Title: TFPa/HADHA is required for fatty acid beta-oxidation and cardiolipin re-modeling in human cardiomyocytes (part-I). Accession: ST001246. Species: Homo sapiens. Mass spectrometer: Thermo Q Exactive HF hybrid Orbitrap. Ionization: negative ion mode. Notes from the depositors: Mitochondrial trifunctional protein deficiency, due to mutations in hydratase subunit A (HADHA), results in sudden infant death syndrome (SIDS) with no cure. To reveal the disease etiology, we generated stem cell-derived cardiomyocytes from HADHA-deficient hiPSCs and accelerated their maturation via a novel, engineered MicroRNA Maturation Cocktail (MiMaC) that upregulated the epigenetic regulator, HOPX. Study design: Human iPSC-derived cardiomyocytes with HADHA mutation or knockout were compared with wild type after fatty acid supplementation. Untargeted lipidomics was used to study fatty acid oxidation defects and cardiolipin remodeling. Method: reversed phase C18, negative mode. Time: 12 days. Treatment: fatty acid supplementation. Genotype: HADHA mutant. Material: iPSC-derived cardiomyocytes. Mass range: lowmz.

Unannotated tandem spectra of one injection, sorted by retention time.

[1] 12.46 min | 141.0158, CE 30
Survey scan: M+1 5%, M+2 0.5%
98.955;100.0
115.919;91.8
96.132;91.6
77.065;88.9
96.918;75.5

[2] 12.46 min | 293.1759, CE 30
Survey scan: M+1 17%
221.154;100.0
236.105;97.3
293.177;35.7
220.147;31.8
193.159;8.6
71.013;5.2
96.959;5.0
249.185;4.1
192.115;3.4

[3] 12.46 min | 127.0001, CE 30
108.839;100.0
117.005;99.8
88.910;94.7

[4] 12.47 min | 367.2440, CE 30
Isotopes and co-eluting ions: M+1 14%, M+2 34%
205.912;100.0
190.159;98.6
149.938;92.8
153.023;84.3

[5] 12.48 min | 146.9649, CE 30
84.234;100.0

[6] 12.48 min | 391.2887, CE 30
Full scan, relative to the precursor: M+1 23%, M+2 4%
331.267;100.0
218.283;21.5
111.431;14.0
119.412;13.6
262.536;12.9
135.800;12.0

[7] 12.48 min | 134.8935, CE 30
134.894;100.0
99.925;1.2
125.126;0.5

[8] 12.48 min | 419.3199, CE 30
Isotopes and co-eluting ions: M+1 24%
113.060;100.0
97.065;85.4
260.058;80.5
123.060;69.2

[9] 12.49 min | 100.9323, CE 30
100.932;100.0
99.925;45.2

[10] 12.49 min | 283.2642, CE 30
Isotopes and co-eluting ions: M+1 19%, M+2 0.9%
283.264;100.0
283.338;1.0
283.323;0.7
283.170;0.6
283.190;0.6

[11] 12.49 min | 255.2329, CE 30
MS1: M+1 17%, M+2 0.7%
255.233;100.0
213.608;1.1

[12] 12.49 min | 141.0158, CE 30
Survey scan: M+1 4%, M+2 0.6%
98.954;100.0
100.932;56.9
85.464;53.5
75.138;46.3

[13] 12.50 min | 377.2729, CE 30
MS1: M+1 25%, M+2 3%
213.092;100.0
345.170;14.9
113.060;14.1
377.269;9.2
73.028;8.4
95.914;7.8

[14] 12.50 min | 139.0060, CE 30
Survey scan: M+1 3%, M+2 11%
96.959;100.0
139.006;36.6

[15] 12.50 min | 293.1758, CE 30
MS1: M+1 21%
221.154;100.0
236.105;99.4
293.178;37.3
220.146;32.2
193.160;10.2
71.012;6.2
216.181;5.1
192.115;4.0

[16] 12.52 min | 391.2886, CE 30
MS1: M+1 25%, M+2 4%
331.267;100.0
217.682;30.1
101.368;10.8
164.325;9.2
100.863;8.9
256.571;8.0
102.418;7.8

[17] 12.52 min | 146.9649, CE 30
94.158;100.0
119.497;90.6
133.583;85.8
143.031;84.3
72.864;83.4
120.590;81.0

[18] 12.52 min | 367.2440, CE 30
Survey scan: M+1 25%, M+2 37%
348.033;100.0
130.062;89.8
89.017;88.3
170.983;87.0

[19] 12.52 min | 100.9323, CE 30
100.932;100.0
99.925;44.2

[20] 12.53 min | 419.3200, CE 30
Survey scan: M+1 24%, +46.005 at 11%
216.572;100.0
73.985;24.5
97.065;22.5
157.683;21.2
189.114;19.0

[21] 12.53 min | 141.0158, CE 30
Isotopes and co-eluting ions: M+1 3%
98.954;100.0
99.925;62.7
115.920;58.6
79.122;47.2

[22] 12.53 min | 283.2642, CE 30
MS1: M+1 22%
283.264;100.0
70.814;1.2

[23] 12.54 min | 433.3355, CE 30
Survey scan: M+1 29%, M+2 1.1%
331.267;100.0
373.314;82.0
244.975;35.2
205.968;17.3
275.981;16.6
425.904;16.3
292.992;16.2
142.102;16.2
99.044;15.9

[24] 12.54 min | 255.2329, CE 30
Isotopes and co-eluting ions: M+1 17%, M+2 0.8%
255.233;100.0
255.169;0.8
255.314;0.7
255.297;0.6

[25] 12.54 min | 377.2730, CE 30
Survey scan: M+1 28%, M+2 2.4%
115.920;100.0
345.172;40.2
100.932;30.6
124.983;30.2
97.065;30.2
346.263;29.1
241.806;28.4
158.975;24.2

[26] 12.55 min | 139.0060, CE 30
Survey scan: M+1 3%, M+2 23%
96.959;100.0
139.006;37.5

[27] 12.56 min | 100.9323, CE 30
100.932;100.0
99.925;40.7
100.953;0.7

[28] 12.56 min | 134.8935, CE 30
134.894;100.0
99.925;1.7

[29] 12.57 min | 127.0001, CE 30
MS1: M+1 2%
71.666;100.0

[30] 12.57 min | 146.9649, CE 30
144.542;100.0
91.733;91.3
115.952;86.3

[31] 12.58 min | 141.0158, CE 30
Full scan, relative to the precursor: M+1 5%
115.919;100.0
106.474;58.6
131.598;55.3

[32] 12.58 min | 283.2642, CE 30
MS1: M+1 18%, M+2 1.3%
283.264;100.0
70.814;1.1

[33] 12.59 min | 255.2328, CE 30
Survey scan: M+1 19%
255.233;100.0
214.189;0.9
115.920;0.7

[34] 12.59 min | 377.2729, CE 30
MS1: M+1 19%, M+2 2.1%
115.919;100.0
158.974;37.4
345.169;35.1
100.932;32.2
113.060;18.8
312.949;17.1
73.893;17.1
122.019;16.8

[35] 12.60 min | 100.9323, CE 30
100.932;100.0
99.925;43.2

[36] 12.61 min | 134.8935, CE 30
134.894;100.0
99.925;1.7

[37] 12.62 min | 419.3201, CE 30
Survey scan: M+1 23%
218.743;100.0
346.377;25.6
133.917;22.4

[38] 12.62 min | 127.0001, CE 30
77.663;100.0

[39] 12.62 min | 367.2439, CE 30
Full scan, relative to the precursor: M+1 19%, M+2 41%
193.055;100.0
203.204;92.1
201.257;91.6
315.370;87.8
135.981;81.7

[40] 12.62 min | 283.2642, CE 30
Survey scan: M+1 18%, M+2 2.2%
283.264;100.0
283.190;1.2
283.203;0.6
283.337;0.6

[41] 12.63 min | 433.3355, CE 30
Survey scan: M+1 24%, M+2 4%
331.267;100.0
373.315;34.0
216.269;32.6
244.976;19.3
319.048;18.6
423.995;17.9
225.146;14.0

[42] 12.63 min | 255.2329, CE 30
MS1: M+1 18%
255.233;100.0
115.920;1.0

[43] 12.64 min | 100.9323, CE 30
100.932;100.0
99.925;42.2

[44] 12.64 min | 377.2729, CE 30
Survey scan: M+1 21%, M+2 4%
213.096;100.0
115.920;66.7
158.975;36.1
100.932;20.7
259.772;9.6
244.961;9.2
142.951;8.4

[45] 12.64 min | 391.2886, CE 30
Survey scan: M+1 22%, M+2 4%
331.269;100.0
304.246;15.4
380.365;14.4
150.180;14.1
257.149;13.9
246.229;12.9

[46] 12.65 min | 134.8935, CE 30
134.894;100.0
99.925;1.7

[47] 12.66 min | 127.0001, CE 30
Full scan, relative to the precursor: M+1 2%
91.563;100.0

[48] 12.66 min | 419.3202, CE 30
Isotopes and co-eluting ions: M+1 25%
113.060;100.0
115.920;96.9
199.246;68.9
384.955;67.8

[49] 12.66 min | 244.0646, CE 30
115.920;100.0
158.975;39.4
100.932;35.2
184.043;17.2
217.901;10.8
116.928;6.2
132.922;3.7
185.910;2.8
99.924;2.6
158.938;2.4
166.033;2.0

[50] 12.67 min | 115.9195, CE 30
115.919;100.0
99.925;25.6
72.095;2.3

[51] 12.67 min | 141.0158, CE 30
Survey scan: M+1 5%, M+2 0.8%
99.925;100.0
141.019;89.0
115.920;81.7
76.770;69.8
115.254;64.1
